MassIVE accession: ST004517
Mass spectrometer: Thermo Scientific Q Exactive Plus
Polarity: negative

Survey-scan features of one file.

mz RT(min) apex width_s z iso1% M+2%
423.2763 9.90 5.4e5 3 1 25 4
287.1874 9.90 1.2e5 5 1 15 -
412.1811 9.91 1.5e5 3 1 24 -
827.4180 9.92 5.3e5 3 1 43 14
468.2153 9.92 5.1e5 3 1 27 5
492.2800 9.92 1.2e5 3 1 45 -
569.3347 9.92 4.8e5 3 1 35 5
450.2986 9.93 1.5e5 4 1 26 -
348.1786 9.94 7.7e5 4 1 14 2
370.1993 9.94 3.6e5 4 1 17 -
321.1596 9.94 1.8e5 4 1 14 32
399.1758 9.94 1.4e5 4 1 18 -
249.1140 9.95 1.7e5 3 1 14 -
439.1079 9.97 2.3e5 4 1 23 -
403.1046 9.99 1.0e5 4 1 20 -
451.2712 9.99 2.8e5 4 1 28 -
433.1727 9.99 1.3e5 3 1 23 -
825.4388 9.99 1.1e5 3 1 41 -
466.1995 10.00 2.3e5 4 1 29 -
565.3238 10.00 1.9e5 5 1 32 -
427.1804 10.00 1.2e5 4 1 24 -
411.2399 10.01 3.3e5 3 1 23 -
443.1756 10.01 2.6e5 4 1 26 -
223.0983 10.01 1.1e5 4 1 12 -
323.6232 10.02 4.0e5 4 2 35 -
871.4707 10.04 4.1e5 4 1 46 14
397.1700 10.04 3.2e5 4 1 21 -
513.3447 10.04 3.6e5 6 1 31 7
415.2172 10.04 1.9e5 4 1 20 -
413.2016 10.05 1.2e5 3 1 21 -
535.3769 10.06 1.3e5 2 1 31 -
468.2152 10.07 6.3e5 3 1 27 4
485.2227 10.08 6.5e5 3 1 29 -
544.2600 10.08 6.4e5 4 1 30 4
469.2816 10.08 6.9e5 3 - - -
423.2761 10.08 2.7e5 3 1 30 -
869.4910 10.09 9.4e4 3 1 48 -
429.1959 10.11 2.5e5 4 1 24 -
543.2574 10.11 1.0e5 6 - - -
915.4987 10.12 4.7e5 3 1 38 14
491.2873 10.12 1.5e5 16 - - -
443.2577 10.14 6.4e5 3 1 28 35
837.5998 10.14 5.2e5 3 1 55 15
492.2592 10.14 4.7e5 3 1 28 -
90.6213 10.14 2.0e5 3 - - -
514.2795 10.14 1.8e5 4 1 17 23
553.2111 10.14 1.7e5 4 1 21 27
497.3131 10.14 1.3e5 6 1 24 -
507.2058 10.14 1.3e5 4 1 34 -
84.0093 10.14 1.2e5 6 - - -
438.2718 10.14 1.1e5 3 - - -
552.2032 10.14 9.3e4 4 - - -
146.9663 10.15 8.0e5 21 - - -
375.2760 10.15 4.5e5 4 1 19 -
450.2983 10.15 1.7e5 4 1 33 -
565.3231 10.15 1.4e5 4 - - -
515.2681 10.15 1.3e5 3 1 30 -
473.2227 10.15 1.3e5 3 - - -
259.1558 10.15 9.8e4 4 - - -
504.2940 10.16 3.5e5 3 1 27 -
485.2702 10.16 1.1e5 3 - - -
235.0834 10.16 1.1e5 4 - - -
281.0890 10.17 4.4e5 4 1 8 7
225.1139 10.18 2.9e5 4 1 12 -
478.3185 10.18 1.1e5 4 1 27 -
181.1240 10.18 1.1e5 4 - - -
509.2705 10.19 2.2e5 3 1 30 -
411.2400 10.19 2.0e5 3 1 26 -
563.3829 10.19 1.4e5 3 1 29 -
385.1880 10.19 1.3e5 6 1 19 -
373.2606 10.19 1.3e5 6 1 20 -
399.1495 10.19 9.2e4 6 1 19 -
345.0625 10.20 3.7e5 4 1 19 -
959.5102 10.23 3.8e5 3 1 47 17
529.2853 10.23 2.4e5 4 1 29 -
381.2292 10.25 5.4e5 4 1 22 3
427.1805 10.25 5.1e5 3 1 25 -
526.2494 10.25 2.1e5 3 1 28 -
373.1877 10.25 2.1e5 8 1 20 -
1095.5473 10.25 1.1e5 3 1 58 30
513.3449 10.26 1.8e5 6 1 30 6
471.2432 10.28 2.2e5 4 1 25 -
450.2983 10.28 2.1e5 6 1 30 -
464.3026 10.28 7.2e5 3 1 30 6
511.3287 10.28 4.9e5 3 1 31 -
631.2785 10.30 1.5e5 4 1 38 -
510.2906 10.30 1.1e5 3 1 33 -
421.2605 10.31 6.1e5 3 1 25 -
467.2659 10.31 4.6e5 4 1 26 4
1003.5377 10.31 3.2e5 3 1 50 15
429.1962 10.31 2.1e5 3 1 27 -
517.3181 10.31 1.3e5 4 1 31 -
485.1863 10.31 1.1e5 4 1 24 -
146.9663 10.32 5.5e5 3 - - -
539.3239 10.32 4.9e5 4 1 32 6
499.3290 10.33 1.2e5 4 1 30 -
178.9783 10.34 9.2e4 95 - - -
498.2907 10.34 1.3e5 4 1 37 -
271.1558 10.36 1.3e5 4 1 15 -
384.2512 10.37 1.4e5 4 1 17 -
